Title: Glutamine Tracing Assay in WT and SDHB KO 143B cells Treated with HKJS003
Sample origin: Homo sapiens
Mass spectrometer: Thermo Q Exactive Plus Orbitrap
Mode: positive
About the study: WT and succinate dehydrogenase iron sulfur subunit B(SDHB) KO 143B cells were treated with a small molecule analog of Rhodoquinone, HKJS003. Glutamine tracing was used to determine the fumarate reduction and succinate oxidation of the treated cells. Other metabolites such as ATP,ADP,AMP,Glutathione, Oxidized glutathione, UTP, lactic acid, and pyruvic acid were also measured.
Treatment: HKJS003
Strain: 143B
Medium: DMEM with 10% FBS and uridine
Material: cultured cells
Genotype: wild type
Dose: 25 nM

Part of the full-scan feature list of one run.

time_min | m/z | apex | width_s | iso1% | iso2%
8.54 | 482.405 | 5.8e4 | 9 | - | -
8.54 | 324.217 | 4.5e4 | 10 | - | -
8.57 | 151.064 | 4.5e5 | 9 | - | -
8.57 | 146.981 | 3.0e5 | 20 | - | -
8.57 | 74.099 | 1.4e5 | 9 | - | -
8.57 | 172.170 | 6.5e4 | 13 | - | -
8.57 | 297.243 | 4.8e4 | 7 | - | -
8.59 | 620.192 | 3.7e5 | 10 | - | -
8.59 | 334.079 | 3.1e5 | 16 | - | -
8.59 | 519.179 | 1.9e5 | 10 | - | -
8.59 | 155.081 | 1.8e5 | 7 | - | -
8.59 | 337.084 | 1.7e5 | 13 | - | -
8.59 | 616.174 | 1.7e5 | 9 | - | -
8.59 | 642.175 | 1.6e5 | 10 | - | -
8.59 | 643.172 | 1.4e5 | 11 | - | -
8.59 | 276.156 | 1.4e5 | 10 | - | -
8.59 | 637.157 | 1.2e5 | 10 | 63 | -
8.59 | 108.081 | 1.0e5 | 14 | - | -
8.59 | 610.184 | 1.0e5 | 16 | - | -
8.59 | 625.208 | 8.5e4 | 9 | - | -
8.59 | 105.045 | 8.1e4 | 16 | - | -
8.59 | 213.149 | 7.7e4 | 11 | - | -
8.61 | 86.061 | 4.2e5 | 14 | - | -
8.61 | 621.190 | 3.4e5 | 9 | 31 | -
8.61 | 162.022 | 2.7e5 | 11 | - | -
8.61 | 100.022 | 2.5e5 | 13 | - | -
8.61 | 615.175 | 2.3e5 | 10 | - | -
8.61 | 76.022 | 2.0e5 | 9 | - | -
8.61 | 179.126 | 1.7e5 | 34 | - | -
8.61 | 108.084 | 1.7e5 | 9 | - | -
8.61 | 124.076 | 1.1e5 | 14 | - | -
8.61 | 238.076 | 1.1e5 | 10 | - | -
8.61 | 180.045 | 9.3e4 | 14 | - | -
8.61 | 170.096 | 9.1e4 | 11 | - | -
8.61 | 338.083 | 8.8e4 | 11 | - | -
8.61 | 116.017 | 8.7e4 | 6 | - | -
8.61 | 214.099 | 8.1e4 | 10 | - | -
8.61 | 77.022 | 7.6e4 | 9 | - | -
8.61 | 158.165 | 6.9e4 | 10 | - | -
8.64 | 333.084 | 4.5e5 | 16 | 29 | -
8.64 | 101.060 | 3.3e5 | 10 | - | -
8.64 | 87.045 | 3.2e5 | 11 | - | -
8.64 | 233.059 | 2.2e5 | 13 | - | -
8.64 | 93.045 | 1.7e5 | 17 | - | -
8.64 | 349.057 | 1.3e5 | 13 | - | -
8.64 | 109.081 | 1.1e5 | 10 | - | -
8.64 | 131.086 | 1.1e5 | 11 | - | -
8.64 | 213.094 | 7.1e4 | 13 | - | -
8.64 | 525.194 | 7.1e4 | 10 | - | -
8.66 | 348.044 | 1.6e5 | 14 | - | -
8.66 | 523.147 | 1.5e5 | 6 | - | -
8.66 | 252.108 | 1.5e5 | 9 | - | -
8.66 | 524.196 | 1.3e5 | 10 | - | -
8.66 | 87.094 | 1.0e5 | 16 | - | -
8.66 | 146.081 | 8.9e4 | 14 | - | -
8.66 | 89.108 | 8.8e4 | 17 | - | -
8.68 | 154.067 | 4.5e5 | 11 | - | -
8.68 | 352.061 | 3.7e5 | 13 | - | -
8.68 | 103.059 | 2.8e5 | 8 | - | -
8.68 | 347.044 | 1.9e5 | 14 | - | -
8.68 | 154.065 | 1.8e5 | 6 | - | -
8.68 | 194.085 | 1.6e5 | 20 | - | -
8.68 | 242.077 | 1.3e5 | 7 | - | -
8.68 | 181.123 | 1.1e5 | 16 | - | -
8.68 | 190.108 | 1.1e5 | 17 | - | -
8.68 | 126.066 | 6.2e4 | 11 | - | -
8.71 | 76.040 | 4.2e5 | 14 | - | -
8.71 | 214.091 | 3.9e5 | 17 | - | -
8.71 | 174.087 | 3.9e5 | 11 | - | -
8.71 | 333.177 | 2.6e5 | 10 | - | -
8.71 | 137.071 | 2.5e5 | 8 | - | -
8.71 | 105.065 | 1.7e5 | 8 | - | -
8.71 | 74.095 | 1.6e5 | 23 | - | -
8.71 | 391.194 | 1.3e5 | 8 | - | -
8.71 | 254.020 | 1.2e5 | 7 | - | -
8.71 | 169.134 | 8.5e4 | 7 | - | -
8.71 | 197.041 | 7.1e4 | 10 | - | -
8.73 | 118.061 | 4.3e5 | 13 | - | -
8.73 | 104.056 | 2.7e5 | 11 | - | -
8.73 | 82.052 | 2.1e5 | 11 | - | -
8.73 | 298.097 | 2.0e5 | 10 | - | -
8.73 | 363.189 | 1.6e5 | 16 | - | -
8.73 | 129.085 | 1.4e5 | 8 | - | -
8.73 | 372.319 | 1.2e5 | 24 | - | -
8.73 | 140.986 | 1.1e5 | 16 | - | -
8.73 | 115.087 | 1.1e5 | 10 | - | -
8.73 | 128.071 | 1.1e5 | 26 | - | -
8.73 | 174.080 | 8.7e4 | 7 | - | -
8.75 | 175.084 | 3.3e5 | 11 | - | -
8.75 | 340.028 | 2.9e5 | 7 | - | -
8.75 | 518.156 | 2.3e5 | 11 | - | -
8.75 | 284.033 | 2.1e5 | 20 | - | -
8.75 | 519.154 | 1.7e5 | 7 | - | -
8.75 | 328.113 | 1.1e5 | 10 | - | -
8.78 | 184.054 | 4.2e5 | 7 | - | -
8.78 | 399.130 | 4.1e5 | 7 | - | -
8.78 | 421.112 | 3.4e5 | 7 | - | -
8.78 | 184.101 | 3.3e5 | 17 | - | -
8.78 | 403.133 | 2.5e5 | 10 | - | -
8.78 | 156.042 | 2.3e5 | 16 | - | -
8.78 | 113.071 | 2.0e5 | 20 | - | -
8.78 | 443.135 | 1.4e5 | 13 | - | -
8.78 | 98.061 | 1.4e5 | 11 | - | -
8.78 | 87.100 | 1.1e5 | 21 | - | -
8.78 | 87.092 | 9.9e4 | 23 | - | -
8.80 | 183.994 | 4.2e5 | 11 | - | -
8.80 | 184.038 | 3.6e5 | 7 | - | -
8.80 | 264.048 | 2.3e5 | 16 | - | -
8.80 | 263.049 | 2.1e5 | 13 | - | -
8.80 | 173.165 | 1.5e5 | 31 | - | -
8.82 | 339.108 | 3.5e5 | 10 | - | -
8.82 | 184.156 | 2.2e5 | 13 | - | -
8.82 | 122.085 | 1.2e5 | 17 | - | -
8.82 | 122.072 | 1.0e5 | 27 | - | -
8.85 | 140.011 | 3.5e5 | 20 | - | -
8.85 | 286.591 | 3.5e5 | 13 | - | -
8.85 | 449.088 | 2.1e5 | 16 | - | -
8.85 | 74.101 | 9.0e4 | 21 | - | -
8.87 | 166.026 | 4.2e5 | 18 | - | -
8.87 | 91.784 | 2.2e5 | 11 | - | -
8.87 | 133.099 | 1.9e5 | 63 | - | -
8.87 | 561.195 | 1.9e5 | 7 | - | -
8.87 | 143.154 | 1.8e5 | 24 | - | -
8.90 | 469.657 | 3.7e5 | 9 | - | -
8.90 | 733.271 | 3.3e5 | 9 | - | -
8.90 | 592.162 | 3.1e5 | 10 | - | -
8.90 | 345.106 | 1.1e5 | 9 | - | -
8.90 | 438.379 | 9.6e4 | 9 | - | -
8.90 | 71.073 | 7.4e4 | 14 | - | -
8.92 | 480.654 | 2.9e5 | 13 | - | -
8.92 | 304.187 | 2.1e5 | 10 | - | -
8.92 | 135.042 | 1.7e5 | 7 | - | -
8.92 | 91.030 | 1.4e5 | 119 | - | -
8.92 | 106.053 | 9.7e4 | 14 | - | -
8.94 | 578.227 | 3.9e5 | 10 | - | -
8.94 | 405.095 | 2.9e5 | 14 | - | -
8.94 | 297.589 | 1.8e5 | 14 | - | -
8.94 | 120.102 | 1.1e5 | 16 | - | -
8.94 | 91.071 | 8.2e4 | 34 | - | -
8.94 | 287.092 | 7.9e4 | 6 | - | -
8.97 | 336.140 | 1.5e5 | 10 | - | -
8.97 | 82.066 | 6.0e4 | 45 | - | -
8.99 | 265.080 | 2.5e5 | 13 | - | -
8.99 | 228.037 | 1.3e5 | 9 | - | -
9.01 | 119.084 | 8.9e4 | 22 | - | -
9.01 | 218.150 | 8.4e4 | 9 | - | -
9.04 | 417.092 | 1.3e5 | 9 | - | -
9.04 | 264.055 | 1.0e5 | 10 | - | -
9.04 | 974.220 | 6.7e4 | 6 | - | -
9.04 | 111.044 | 5.8e4 | 9 | - | -
9.06 | 791.155 | 4.0e5 | 14 | 60 | 17
9.06 | 428.179 | 8.3e4 | 6 | - | -
9.06 | 814.135 | 7.9e4 | 16 | - | -
9.09 | 431.028 | 8.4e4 | 11 | - | -
9.09 | 87.094 | 8.2e4 | 11 | - | -
9.09 | 183.995 | 8.1e4 | 14 | - | -
9.09 | 290.020 | 7.9e4 | 11 | - | -
9.09 | 133.105 | 7.1e4 | 32 | - | -
9.09 | 214.099 | 6.7e4 | 35 | - | -
9.09 | 97.041 | 5.3e4 | 7 | - | -
9.09 | 126.078 | 4.3e4 | 7 | - | -
9.11 | 132.077 | 2.5e5 | 13 | - | -
9.11 | 234.025 | 1.5e5 | 11 | - | -
9.11 | 289.977 | 1.0e5 | 14 | - | -
9.11 | 97.029 | 9.8e4 | 10 | - | -
9.11 | 283.999 | 6.5e4 | 20 | - | -
9.11 | 152.071 | 4.6e4 | 71 | - | -
9.13 | 263.054 | 1.7e5 | 19 | - | -
9.13 | 289.144 | 1.6e5 | 20 | - | -
9.13 | 819.125 | 1.6e5 | 6 | 52 | -
9.13 | 250.130 | 1.3e5 | 14 | - | -
9.13 | 216.015 | 1.2e5 | 11 | - | -
9.13 | 97.042 | 9.7e4 | 9 | - | -
9.13 | 423.079 | 9.0e4 | 9 | - | -
9.13 | 213.041 | 8.7e4 | 11 | - | -
9.13 | 325.043 | 4.5e4 | 14 | - | -
9.13 | 106.087 | 3.8e4 | 40 | - | -
9.13 | 570.458 | 3.8e4 | 42 | - | -
9.16 | 169.063 | 1.8e5 | 11 | - | -
9.16 | 98.061 | 1.4e5 | 22 | - | -
9.16 | 616.046 | 1.2e5 | 9 | - | -
9.16 | 387.153 | 1.0e5 | 9 | - | -
9.16 | 127.052 | 9.8e4 | 13 | - | -
9.16 | 256.144 | 8.9e4 | 12 | - | -
9.16 | 115.070 | 6.0e4 | 32 | - | -
9.16 | 85.042 | 6.0e4 | 12 | - | -
9.16 | 377.229 | 5.4e4 | 32 | - | -
9.16 | 72.045 | 5.1e4 | 10 | - | -
9.16 | 236.164 | 4.4e4 | 13 | - | -
9.16 | 209.033 | 3.9e4 | 10 | - | -
9.18 | 245.113 | 4.2e5 | 14 | - | -
9.18 | 155.129 | 4.1e5 | 155 | - | -
9.18 | 168.066 | 4.0e5 | 11 | - | -
9.18 | 625.116 | 3.2e5 | 14 | 57 | 21
9.18 | 187.079 | 1.7e5 | 10 | - | -
9.18 | 407.166 | 1.0e5 | 7 | - | -
9.18 | 809.011 | 9.8e4 | 10 | - | -
9.18 | 324.059 | 8.7e4 | 12 | - | -
9.18 | 588.076 | 7.2e4 | 16 | - | -
9.18 | 408.163 | 6.3e4 | 6 | - | -
